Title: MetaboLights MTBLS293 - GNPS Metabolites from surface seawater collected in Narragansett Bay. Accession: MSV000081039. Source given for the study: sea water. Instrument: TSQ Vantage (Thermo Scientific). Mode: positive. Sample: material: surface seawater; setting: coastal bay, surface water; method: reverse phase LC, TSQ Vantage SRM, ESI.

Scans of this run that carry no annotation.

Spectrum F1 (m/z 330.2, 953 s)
{"mz": [249.1,267.0,284.4,285.1,312.2,313.1,330.2],
 "intensity": [149,999,55,482,101,52,59]}

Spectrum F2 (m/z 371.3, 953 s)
{"mz": [111.1,128.9,147.0,240.9,258.9,325.1,344.3,352.3,353.1,354.8],
 "intensity": [174,265,510,276,999,184,88,101,129,71]}

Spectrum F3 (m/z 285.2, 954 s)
{"mz": [223.2,241.3,244.3,248.4,250.1,255.9,258.1,268.0,268.7,285.3],
 "intensity": [102,150,114,103,146,302,90,999,353,449]}

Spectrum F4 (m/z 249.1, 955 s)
{"mz": [137.1,189.3,193.1,203.1,207.1,213.0,221.1,228.2,231.0,249.3],
 "intensity": [125,149,135,631,123,525,245,105,999,231]}

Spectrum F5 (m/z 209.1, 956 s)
{"mz": [127.1,150.1,153.1,163.0,167.1,167.9,173.1,191.0,194.1,209.3],
 "intensity": [448,80,87,121,157,258,122,999,115,635]}

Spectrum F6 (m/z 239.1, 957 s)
{"mz": [78.9,96.8,125.0,133.0,196.9,198.1,211.2,218.0,221.0,239.2],
 "intensity": [88,999,164,87,513,170,100,96,532,179]}

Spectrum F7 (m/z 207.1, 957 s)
{"mz": [123.1,131.1,145.0,147.1,155.9,165.1,171.2,174.1,189.1,207.0],
 "intensity": [274,112,156,865,160,194,102,152,999,115]}

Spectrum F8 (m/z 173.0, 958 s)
{"mz": [130.1,131.9,144.9,149.8,155.0,156.0,173.2],
 "intensity": [215,999,45,46,46,53,126]}

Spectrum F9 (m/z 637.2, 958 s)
{"mz": [286.9,287.4,347.4,363.2,375.0,499.5,579.4,618.2,619.2,637.3],
 "intensity": [405,542,198,475,288,206,857,999,904,327]}

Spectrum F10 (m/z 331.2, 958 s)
{"mz": [123.1,150.9,162.9,199.1,244.3,253.1,267.2,271.2,295.1,313.2],
 "intensity": [126,999,69,80,97,94,116,264,350,741]}

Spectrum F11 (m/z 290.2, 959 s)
{"mz": [213.0,245.2,272.2,272.9],
 "intensity": [999,110,92,150]}

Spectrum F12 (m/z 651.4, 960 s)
{"mz": [210.3,359.3,419.3,452.5,488.1,605.5,612.8,615.1,633.1,635.0],
 "intensity": [230,921,180,999,312,532,272,340,695,150]}

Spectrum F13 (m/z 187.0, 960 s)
{"mz": [87.9,96.9,114.8,124.8,126.9,142.8,144.1,145.8,169.0,187.0],
 "intensity": [179,117,364,361,104,345,87,999,179,106]}

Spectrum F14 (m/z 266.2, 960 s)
{"mz": [118.9,150.2,224.2,225.1,230.1,237.0,245.5,248.1,248.9,266.3],
 "intensity": [160,104,244,420,106,146,555,738,108,999]}

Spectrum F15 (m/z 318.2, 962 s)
{"mz": [155.1,186.0,189.3,228.2,264.1,273.1,282.1,290.1,299.9,300.4],
 "intensity": [307,286,244,221,467,238,540,228,282,999]}

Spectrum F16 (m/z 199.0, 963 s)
{"mz": [81.0,83.0,93.0,95.0,96.9,107.1,121.0,157.9,181.1,199.1],
 "intensity": [224,513,286,261,473,229,312,697,238,999]}

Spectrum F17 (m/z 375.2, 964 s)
{"mz": [259.1,299.2,313.0,315.8,317.2,329.1,333.9,339.5,347.4,357.2],
 "intensity": [71,144,102,78,92,125,128,68,92,999]}

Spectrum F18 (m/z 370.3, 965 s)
{"mz": [213.1,237.0,259.2,281.1,299.2,317.1,334.5,335.0,352.2,353.2],
 "intensity": [77,141,148,193,352,999,89,370,88,96]}

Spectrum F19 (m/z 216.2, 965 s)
{"mz": [171.2,172.1,174.9,180.2,195.5,198.0,199.1,204.1,206.9,216.3],
 "intensity": [250,269,999,277,252,768,258,212,172,176]}

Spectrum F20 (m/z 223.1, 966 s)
{"mz": [162.9,176.9,180.9,181.9,202.1,205.2,223.1],
 "intensity": [141,999,44,49,96,113,122]}

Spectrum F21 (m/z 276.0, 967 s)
{"mz": [149.2,197.2,204.1,214.0,229.1,230.7,234.9,257.1,259.3,276.2],
 "intensity": [141,69,87,65,157,98,999,205,112,90]}

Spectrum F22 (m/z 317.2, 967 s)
{"mz": [129.1,215.2,224.9,227.2,229.3,245.0,263.3,275.9,281.1,299.3],
 "intensity": [80,59,74,62,175,82,291,78,364,999]}

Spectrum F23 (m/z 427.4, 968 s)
{"mz": [129.0,181.1,269.0,287.1,367.1,381.0,386.0,391.4,409.0,409.5],
 "intensity": [245,128,999,583,77,74,86,181,269,69]}

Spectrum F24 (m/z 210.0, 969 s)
{"mz": [127.0,137.0,150.9,154.1,168.8,173.6,192.0,193.0,194.2,210.1],
 "intensity": [999,157,149,189,658,166,322,372,544,293]}

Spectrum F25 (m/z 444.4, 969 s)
{"mz": [243.3,254.2,306.2,364.2,397.6,403.1,407.8,409.1,426.3,427.0],
 "intensity": [119,134,224,166,160,220,156,437,711,999]}

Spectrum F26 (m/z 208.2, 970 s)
{"mz": [109.1,149.0,166.1,166.9,176.1,180.0,185.1,190.2,191.2,208.1],
 "intensity": [88,183,149,999,97,118,60,222,899,192]}

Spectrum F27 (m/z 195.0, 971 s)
{"mz": [57.9,133.0,134.9,153.0,153.8,162.6,163.2,177.1,194.9],
 "intensity": [57,41,163,70,999,46,75,115,81]}

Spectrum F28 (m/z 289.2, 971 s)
{"mz": [109.0,201.0,228.2,229.1,233.1,242.8,247.1,261.2,271.1,289.0],
 "intensity": [341,223,231,284,368,222,233,912,999,368]}

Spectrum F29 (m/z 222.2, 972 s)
{"mz": [178.1,180.9,203.8,205.0,222.2],
 "intensity": [88,149,62,999,112]}

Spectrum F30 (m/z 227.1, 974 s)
{"mz": [96.9,110.9,113.0,127.0,140.9,159.1,171.1,195.1,209.1,227.1],
 "intensity": [210,77,148,100,567,419,77,134,999,435]}
